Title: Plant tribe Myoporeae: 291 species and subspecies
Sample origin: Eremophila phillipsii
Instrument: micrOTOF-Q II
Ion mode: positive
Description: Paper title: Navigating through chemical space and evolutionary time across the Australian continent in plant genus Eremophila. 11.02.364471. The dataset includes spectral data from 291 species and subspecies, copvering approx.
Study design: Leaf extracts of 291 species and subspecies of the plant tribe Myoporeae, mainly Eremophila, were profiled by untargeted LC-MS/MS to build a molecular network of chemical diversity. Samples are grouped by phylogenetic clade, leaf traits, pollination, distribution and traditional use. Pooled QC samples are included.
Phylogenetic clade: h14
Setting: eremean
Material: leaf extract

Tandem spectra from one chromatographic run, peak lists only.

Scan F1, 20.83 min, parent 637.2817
157.1113,8
394.0822,9
525.1769,8
526.1707,8
581.2460,100
581.3332,19
582.2509,35

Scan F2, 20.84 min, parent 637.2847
291.1988,8
393.0849,7
525.1783,9
581.2387,100
582.2417,31
582.4860,9

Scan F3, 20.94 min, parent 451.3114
81.0710,81
95.0873,8
97.1038,4
109.0994,6
137.1318,100
138.1350,6
191.0730,3
205.0868,8
219.1064,4
242.1306,3
259.1314,14
269.1898,3
281.2176,4
297.1866,5
315.1912,12
316.1897,6
327.1928,4
341.2203,6
341.3109,4

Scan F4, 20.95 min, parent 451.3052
81.0695,100
82.0737,8
95.0853,9
137.1343,90
138.1388,8
185.0690,6
191.0691,10
205.0851,19
215.1443,5
247.0991,6
255.1234,6
259.1363,19
298.1790,6
315.2164,10
341.2058,8
342.2131,8
355.2266,6
356.2281,7

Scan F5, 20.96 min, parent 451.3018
79.0555,5
81.0696,100
82.0747,6
95.0872,9
137.1331,88
138.1380,16
205.0881,5
227.1576,4
259.1323,19
260.1374,7
297.1755,6
315.1953,8
342.2335,6
356.2183,5

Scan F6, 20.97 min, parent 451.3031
81.0695,100
82.0699,7
95.0938,7
137.1318,77
138.1353,12
161.1043,5
191.0764,9
205.0842,10
219.1056,5
241.0923,5
259.1344,25
260.1393,6
297.1959,6
315.1891,13
341.2210,5

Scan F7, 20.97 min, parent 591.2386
335.1729,98
538.3164,100

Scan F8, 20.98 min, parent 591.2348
259.2189,49
589.2537,100

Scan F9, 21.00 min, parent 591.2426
589.2493,100

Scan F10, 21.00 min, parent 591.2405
260.2074,72
449.1099,81
564.0806,73
589.2487,100

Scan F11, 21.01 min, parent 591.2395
589.2290,100

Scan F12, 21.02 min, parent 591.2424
531.3322,100
589.2463,99

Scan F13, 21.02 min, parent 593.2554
476.3616,8
591.2575,100

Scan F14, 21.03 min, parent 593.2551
279.2383,8
483.2578,10
533.2744,9
557.9532,10
591.2615,100

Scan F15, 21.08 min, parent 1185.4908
591.2874,3
592.2727,3
593.2776,100
594.2765,39
595.2809,10
666.9584,2

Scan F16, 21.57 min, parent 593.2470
243.2386,75
534.2473,100
577.4937,88

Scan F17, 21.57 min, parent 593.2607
533.2549,100

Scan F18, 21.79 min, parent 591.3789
95.0973,45
191.0710,86
205.0913,66
245.1328,95
259.1325,100
260.1362,97
269.1891,47
315.2078,51
345.2776,75
513.3823,47
533.2736,91
534.2585,45
555.3879,49

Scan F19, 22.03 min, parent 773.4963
109.1005,4
121.1112,4
133.0978,4
141.1555,4
166.0807,4
232.2144,5
241.2000,6
259.2045,26
261.2210,8
328.1899,4
333.2366,17
334.2476,4
335.2658,19
336.2626,4
337.2731,4
390.2823,4
503.3509,4
593.4457,4
593.4910,6
609.4348,4
611.4611,100
611.6584,5
612.4649,36
613.4791,10
738.5612,6
754.5485,6
755.5079,7
756.5061,4

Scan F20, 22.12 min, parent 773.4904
133.1011,6
145.1022,5
163.1445,7
175.1518,8
241.1867,7
257.1539,7
259.2053,28
260.2159,7
261.2147,12
331.2312,6
333.2332,23
334.2501,5
335.2589,30
336.2483,15
385.2382,9
399.2462,8
405.2692,7
593.4404,5
611.4678,100
612.4662,46
613.4687,10
701.5011,6
739.5296,5
754.5829,14
755.5316,12
755.6791,7
756.5313,8
773.4995,21

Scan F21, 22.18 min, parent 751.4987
95.0501,6
109.1072,7
127.0422,5
171.1197,5
201.1948,5
217.1535,8
239.2460,6
241.1905,9
259.2057,43
260.2045,11
277.2029,11
313.2689,35
314.2733,17
333.2445,28
385.2784,5
421.2431,7
543.4967,6
571.4813,6
589.4816,100
590.4852,38
590.8466,5
591.5087,6
642.4464,6
667.4935,6
697.5062,6
715.5141,9
733.5016,6

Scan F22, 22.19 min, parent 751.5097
121.0986,6
133.1091,7
153.0881,6
161.1245,8
187.1464,8
231.2005,6
239.2722,6
241.1938,14
259.2056,54
260.2087,16
313.2750,38
314.2879,8
314.3800,6
333.2397,25
333.2867,9
334.2528,6
477.2800,6
571.4615,10
589.4877,100
590.4844,46
590.7293,6
591.4734,10
668.5184,6
689.3799,7
697.5107,9
715.4907,10
733.5438,13
734.5604,7

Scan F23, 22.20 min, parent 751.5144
79.0556,5
147.1205,5
161.1343,8
175.1494,6
239.2491,5
241.1903,14
241.2267,11
259.2044,52
259.2485,17
260.2027,8
313.2722,45
314.2707,8
333.2413,28
334.2616,5
359.2301,5
383.2915,5
571.4776,13
572.4554,5
589.4760,100
590.4854,42
631.4625,6
679.4879,6
715.5232,8
733.5052,6
734.5684,6

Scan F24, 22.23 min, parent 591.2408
100.0761,26
159.1135,23
187.0777,25
205.0860,100
229.1582,27
259.2068,95
260.2169,33
274.2330,23
299.1947,29
313.2774,89
314.2807,33
333.2455,31
445.2678,30
557.4872,31
575.4020,71
576.3875,28

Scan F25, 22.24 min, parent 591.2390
176.1100,30
189.1094,28
205.0783,46
239.2398,32
241.1943,39
259.2077,97
313.2751,89
314.2801,59
333.2398,39
333.2872,32
557.3869,40
575.4104,100
589.4480,31

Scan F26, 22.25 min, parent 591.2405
105.0737,24
119.0852,30
161.1291,25
205.0840,55
231.2147,31
239.1805,24
241.2015,26
259.2059,100
259.2853,28
277.1949,28
313.2757,60
314.2692,27
317.2025,22
333.2389,42
532.2496,25
557.4070,35
575.4072,85
576.7188,31
589.2831,21

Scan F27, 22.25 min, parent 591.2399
147.1162,33
189.0970,33
201.1716,30
205.0899,35
257.1882,27
259.2047,61
299.2018,48
313.2740,78
333.2254,47
531.2241,31
557.4031,37
575.3992,100
576.4258,36

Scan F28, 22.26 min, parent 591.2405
109.1015,33
205.0876,41
241.1935,25
258.2203,30
259.2072,37
271.2312,28
273.2185,29
299.2032,28
313.2728,51
314.2744,33
575.4211,100
576.4182,30
589.4514,38

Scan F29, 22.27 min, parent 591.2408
175.1525,28
205.0835,65
259.2096,99
333.2358,40
523.7034,33
531.2276,27
575.4080,100
575.4828,47

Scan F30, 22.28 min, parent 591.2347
205.0846,42
213.1635,31
215.1453,29
217.1965,32
259.2116,46
313.2771,74
457.4273,32
459.2267,29
531.2185,35
575.4058,100

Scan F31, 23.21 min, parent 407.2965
107.0877,22
108.0840,5
121.0652,8
133.1017,27
135.1169,13
136.1218,5
137.0998,6
161.0966,16
162.0991,5
179.1073,100
180.1072,9

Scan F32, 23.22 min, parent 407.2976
93.0675,8
105.0711,5
107.0863,27
108.0913,4
121.0638,6
133.1023,14
134.1080,4
135.1170,18
137.0866,6
161.0972,28
162.0964,7
179.1062,100
180.1107,9
197.1125,8

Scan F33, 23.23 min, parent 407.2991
93.0702,10
93.1186,3
95.0839,3
107.0898,13
108.0917,6
121.0609,5
121.0897,3
123.0454,5
133.1016,20
134.1049,4
135.1193,16
136.1247,3
137.0988,3
151.1088,4
161.0957,28
179.1070,100
180.1122,14
197.1178,8
229.2124,3

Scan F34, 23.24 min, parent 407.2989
67.0773,2
91.0548,4
93.0711,8
105.0732,2
107.0850,17
108.0893,2
109.0967,2
119.0871,2
121.0667,5
123.0654,2
133.1017,20
134.1064,2
135.1157,10
137.0567,4
151.1133,3
161.0955,19
162.1120,3
179.1070,100
180.1174,9
197.1137,4
247.2196,2

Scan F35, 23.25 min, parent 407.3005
93.0703,9
95.0854,3
105.0717,4
107.0862,16
121.0632,4
123.0429,3
133.1044,21
134.1087,3
135.1142,10
151.1097,3
161.0968,28
162.1012,4
179.1075,100
180.1117,6
197.1188,6
229.2113,3
247.2595,2

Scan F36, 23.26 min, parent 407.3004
93.0711,10
94.0737,3
105.0697,2
107.0856,18
119.1058,2
121.0639,9
123.0442,4
133.1017,18
135.1176,14
137.0938,3
151.1112,3
161.0951,29
161.1607,3
162.0961,3
179.1068,100
180.1123,19
197.1169,6
229.2070,3

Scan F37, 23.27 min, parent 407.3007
89.0541,3
93.0705,5
95.0947,2
105.0703,2
107.0860,20
119.0846,3
121.0636,5
123.0412,3
133.1031,21
134.1055,3
135.1169,14
161.0977,20
162.0986,2
179.1079,100
180.1093,9
181.1079,3
197.1164,4
229.1838,2
229.2146,3

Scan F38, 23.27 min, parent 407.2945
89.0583,6
91.0557,5
93.0712,11
107.0846,20
108.0880,3
109.0966,3
119.0898,3
121.0650,7
133.1017,20
134.1050,8
135.1200,11
151.1068,3
161.0978,26
162.1019,6
179.1069,100
180.1113,14
197.1236,8

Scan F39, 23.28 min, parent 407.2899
91.0544,4
93.0688,8
94.0744,3
95.0956,3
107.0848,17
123.0465,4
133.1015,17
134.1104,4
135.1179,22
151.0788,5
161.0986,17
162.0993,9
179.1079,100
179.1649,6
180.1136,11
197.1174,6
204.1704,4
391.3661,3

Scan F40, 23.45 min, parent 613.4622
95.0843,73
109.1005,54
121.1021,55
123.1277,41
147.1132,34
163.1129,29
163.1447,24
187.1530,29
241.2408,26
257.2342,27
259.2065,51
261.2231,73
275.3025,32
333.2538,54
335.2641,100
336.2760,33
337.2728,34
521.4194,35
544.3961,32
595.4721,75
596.4196,24
596.4775,36
596.5499,31

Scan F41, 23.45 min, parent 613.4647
67.0552,17
81.0715,22
107.0876,21
109.1005,20
110.1135,19
135.1158,32
137.1307,21
159.1137,21
199.1485,20
217.2089,18
241.1996,23
243.2162,28
259.2015,23
259.2280,33
261.2162,34
295.2286,23
299.2390,21
334.2559,18
335.2534,85
336.2553,25
337.2760,57
337.3914,18
378.3325,19
521.4357,36
522.4141,20
541.4680,18
595.4723,100
596.4678,21

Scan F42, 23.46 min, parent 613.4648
81.0703,15
95.0868,20
109.1008,21
121.1001,12
123.1151,22
133.1012,16
147.1139,25
149.1282,17
159.1203,20
161.1372,12
165.1625,14
175.1439,12
177.1633,13
227.8189,13
245.2144,13
259.2066,58
261.2253,30
262.2255,19
279.2356,12
319.2390,14
333.2458,33
335.2526,100
336.2686,16
337.2833,33
377.3023,15
521.4216,13
595.4706,40
596.4832,29

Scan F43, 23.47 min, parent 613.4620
81.0695,26
83.0864,21
95.0842,38
109.1012,31
121.0990,24
135.1139,20
137.1373,24
189.1609,16
259.2070,13
260.2086,19
261.2165,33
273.2865,16
279.2276,18
287.2424,14
325.2718,24
333.2434,31
335.2600,100
336.2768,14
337.2873,19
338.2698,23
341.2823,15
351.2983,13
355.3113,13
489.3399,20
521.4548,17
530.3973,13
595.4744,63
596.4789,16

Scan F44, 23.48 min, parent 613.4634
95.0832,14
95.1142,10
105.0727,17
109.1066,11
135.1145,29
141.0817,11
148.1259,11
159.1149,23
163.1509,12
176.2203,13
191.1899,13
193.2058,15
209.1689,11
241.2062,11
259.2136,13
261.2212,55
299.2061,11
333.2391,18
334.2513,11
335.2573,100
336.2597,17
337.2711,47
337.3137,13
338.2804,19
463.3307,12
521.4466,17
595.4694,27
596.4808,15

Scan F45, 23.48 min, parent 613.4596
81.0681,56
93.0676,35
95.0868,22
109.1054,33
123.1121,20
131.0809,19
135.1196,35
137.1387,33
145.1090,18
146.1148,21
149.1345,27
149.1718,21
159.1143,21
189.1945,19
259.2042,56
260.2066,19
261.2224,26
309.2437,31
317.2492,21
333.2362,50
335.2582,100
336.2527,33
337.2779,38
338.2730,22
423.3452,20
503.3868,37
595.4677,69
596.4797,22

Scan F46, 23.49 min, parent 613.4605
79.0549,11
107.0832,16
109.1012,21
110.1140,24
121.1066,11
123.1214,11
147.1155,18
149.1316,32
163.1444,12
187.1534,13
201.1735,12
207.2591,11
242.1780,11
259.2048,31
261.2221,24
279.2351,12
333.2393,38
335.2569,100
336.2571,17
337.2886,29
339.2740,20
384.3326,12
489.3529,16
503.3678,12
505.3744,13
529.3765,16
595.4698,35
596.4733,24

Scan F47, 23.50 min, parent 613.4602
81.0718,12
83.0537,11
95.0845,30
99.0793,13
109.1008,29
117.0721,13
123.1171,15
124.1155,12
135.1194,19
137.1347,16
161.1410,11
163.1612,13
173.1311,17
187.1502,13
253.1859,12
259.2112,15
260.2287,16
261.2272,18
333.2430,28
335.2584,100
337.2711,30
337.3268,17
338.2740,16
439.3392,12
503.3801,14
517.3720,12
595.4813,36
596.4908,20

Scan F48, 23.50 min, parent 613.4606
81.0716,26
95.0840,24
109.1037,69
123.1161,33
135.1189,33
147.1146,35
149.1291,19
161.1337,20
173.1353,22
199.1439,20
239.1794,24
259.2069,75
261.2211,50
267.2278,23
333.2419,29
335.2578,100
335.3021,71
337.2729,74
337.3267,25
361.2820,22
373.3210,19
433.2825,21
525.5342,20
529.3931,26
531.4560,24
595.4691,84
596.4844,70
598.4868,21

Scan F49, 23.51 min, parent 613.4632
81.0677,28
95.0836,67
107.0882,26
109.1032,62
123.1198,31
149.1335,29
163.1473,28
219.0958,25
241.1940,25
245.2197,31
259.1974,29
260.2212,29
261.2191,58
262.2224,42
277.2335,29
279.2208,27
333.2420,48
335.2585,100
337.2675,60
347.2631,24
476.3381,31
489.3496,28
503.3798,37
539.4435,36
543.4022,28
595.4601,72
596.4742,29
597.4634,37

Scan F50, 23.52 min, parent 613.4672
81.0685,38
95.0853,27
109.0995,52
121.1101,41
123.1277,37
146.0947,26
149.1324,26
161.1206,37
203.1742,37
241.1730,30
259.2094,72
260.2056,41
261.2144,73
263.2269,30
333.2395,81
333.3109,29
335.2546,100
336.2532,28
336.2943,31
337.2707,55
338.2907,31
353.3093,30
517.4013,26
595.4213,30
595.4973,66
596.4854,40

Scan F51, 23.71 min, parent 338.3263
67.0545,16
69.0693,54
71.0857,34
81.0701,20
83.0464,9
83.0862,100
84.0857,9
85.1008,23
93.0693,12
95.0878,28
97.0649,25
97.1007,64
100.0758,36
107.0885,15
109.1002,30
111.0880,17
111.1154,38
114.0925,28
121.1028,36
125.0951,12
125.1311,15
135.1183,38
139.1095,16
149.1336,16
153.1303,15
156.1382,11
163.1457,10
321.3182,11
